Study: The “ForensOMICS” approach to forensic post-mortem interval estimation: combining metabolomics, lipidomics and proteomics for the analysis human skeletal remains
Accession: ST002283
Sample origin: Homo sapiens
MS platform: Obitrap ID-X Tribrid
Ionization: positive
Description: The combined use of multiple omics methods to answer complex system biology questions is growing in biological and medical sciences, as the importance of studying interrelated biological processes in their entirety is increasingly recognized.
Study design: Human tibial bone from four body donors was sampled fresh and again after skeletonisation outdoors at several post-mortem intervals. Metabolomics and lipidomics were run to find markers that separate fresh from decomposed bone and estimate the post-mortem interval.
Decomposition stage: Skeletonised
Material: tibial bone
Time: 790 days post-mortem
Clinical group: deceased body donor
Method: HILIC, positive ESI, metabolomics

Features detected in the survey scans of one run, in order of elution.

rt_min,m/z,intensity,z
6.18,593.0871,6.3e4,-
6.18,550.9191,6.3e4,-
6.18,492.3767,6.0e4,-
6.18,247.1756,5.3e4,-
6.18,213.0863,5.3e4,-
6.18,844.5847,5.2e4,-
6.18,598.4185,4.6e4,-
6.19,423.2745,1.1e5,-
6.21,130.1002,2.3e5,-
6.21,293.1213,1.6e5,-
6.21,271.1393,1.3e5,-
6.21,130.1043,6.1e4,-
6.23,330.1651,7.8e4,-
6.23,486.2008,6.0e4,-
6.24,254.1129,1.6e5,-
6.24,197.1391,1.1e5,-
6.24,187.1548,1.1e5,-
6.26,126.0545,3.2e5,-
6.26,258.1441,2.4e5,-
6.27,272.2074,5.8e4,-
6.30,155.0535,1.3e5,-
6.30,183.0871,6.2e4,-
6.31,583.4087,1.0e5,-
6.31,534.3865,9.8e4,-
6.31,722.5077,9.4e4,-
6.31,784.4878,8.6e4,-
6.31,553.3530,8.5e4,-
6.31,242.1128,7.9e4,-
6.31,924.6390,6.9e4,-
6.31,910.1211,6.0e4,-
6.31,569.0676,5.5e4,-
6.31,466.4092,5.2e4,-
6.31,695.5082,5.0e4,2
6.32,508.9930,1.1e5,-
6.33,173.4602,1.3e5,-
6.34,479.3084,1.3e5,-
6.34,717.5208,5.5e4,-
6.34,583.7427,4.7e4,-
6.34,554.3921,4.7e4,-
6.35,538.3437,1.4e5,-
6.37,549.2653,2.7e5,1
6.37,478.9738,1.9e5,-
6.37,412.2185,1.6e5,-
6.37,445.2873,1.4e5,-
6.37,555.8535,1.1e5,-
6.37,622.3944,9.3e4,-
6.37,413.2140,7.1e4,-
6.37,434.2003,5.6e4,-
6.37,848.5140,5.4e4,-
6.37,569.3037,5.0e4,-
6.40,567.3601,2.7e5,-
6.40,577.3652,1.8e5,-
6.40,160.1075,1.1e5,-
6.40,710.4468,1.1e5,-
6.40,129.1018,1.1e5,-
6.40,708.5097,7.4e4,-
6.40,155.0810,6.9e4,-
6.40,641.0714,6.5e4,-
6.40,600.3814,6.2e4,-
6.40,524.0028,6.1e4,-
6.40,757.0339,5.3e4,-
6.40,761.5471,4.9e4,-
6.40,518.3158,4.9e4,-
6.40,289.2365,4.9e4,-
6.40,466.4090,4.7e4,-
6.41,621.8929,1.8e5,-
6.41,655.7464,4.6e4,-
6.42,824.5345,5.0e4,-
6.42,454.2768,5.0e4,-
6.43,552.6849,2.3e5,-
6.43,401.2613,1.1e5,-
6.44,643.4044,3.2e5,2
6.44,709.4435,3.2e5,-
6.44,581.7009,2.5e5,1
6.44,493.6493,2.4e5,-
6.44,567.0255,2.2e5,-
6.44,819.5087,2.2e5,1
6.44,555.3518,1.7e5,-
6.44,611.0517,1.6e5,-
6.44,712.3284,1.4e5,1
6.44,199.1183,1.0e5,-
6.44,885.5475,9.4e4,2
6.44,732.4594,8.3e4,-
6.44,354.1765,7.6e4,-
6.44,611.7205,7.5e4,-
6.44,684.4278,6.5e4,-
6.44,585.4427,5.9e4,-
6.44,828.5138,5.4e4,-
6.44,422.3835,5.1e4,-
6.44,651.4829,5.0e4,-
6.44,837.0882,5.0e4,-
6.44,607.4565,4.8e4,-
6.44,783.5612,4.7e4,-
6.45,311.1340,8.2e4,-
6.46,328.1605,1.3e5,-
6.46,350.1428,7.1e4,-
6.47,254.1127,5.5e4,-
6.48,420.1871,6.3e4,-
6.50,553.0192,1.1e5,-
6.50,298.1388,7.1e4,-
